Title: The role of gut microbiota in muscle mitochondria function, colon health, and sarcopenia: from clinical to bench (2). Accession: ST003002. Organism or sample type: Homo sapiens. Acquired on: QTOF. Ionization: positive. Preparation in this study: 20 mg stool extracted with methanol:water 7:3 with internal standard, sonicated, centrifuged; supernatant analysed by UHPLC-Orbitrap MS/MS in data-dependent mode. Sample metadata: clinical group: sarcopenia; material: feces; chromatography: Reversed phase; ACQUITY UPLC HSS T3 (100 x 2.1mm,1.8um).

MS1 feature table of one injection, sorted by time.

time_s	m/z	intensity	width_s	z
155	197.080	4.6e2	25	-
155	225.111	3.5e2	3	-
155	165.091	3.2e2	2	-
156	515.322	1.2e3	3	-
156	253.105	8.2e2	19	-
156	281.149	6.9e2	4	-
156	513.306	6.3e2	2	-
156	237.111	3.9e2	7	-
156	127.075	5.9e2	21	-
156	258.166	5.3e2	3	-
156	156.102	4.8e2	2	-
156	116.070	4.3e2	16	-
156	132.102	3.3e2	4	-
156	107.049	2.6e2	3	-
157	153.091	1.2e3	44	-
157	114.092	1.2e3	3	-
157	314.181	1.1e3	3	-
157	81.033	6.0e2	52	-
157	297.154	5.3e2	2	-
157	316.222	5.1e2	3	-
157	91.055	4.9e2	23	-
157	158.118	3.2e2	3	-
157	358.200	3.2e2	2	-
157	141.005	2.9e2	8	-
157	190.123	7.6e2	3	-
157	199.095	5.6e2	25	-
157	155.070	4.2e2	9	-
157	241.105	3.7e2	15	-
157	239.127	3.2e2	8	-
157	111.044	3.2e2	9	-
157	70.065	3.0e2	8	-
158	253.068	5.6e2	3	-
158	139.039	5.1e2	2	-
158	427.207	4.3e2	3	-
158	200.023	3.1e2	9	-
158	126.999	2.6e2	5	-
158	322.124	9.2e2	5	-
158	342.169	6.2e2	4	-
158	225.121	4.9e2	2	-
158	172.097	4.2e2	3	-
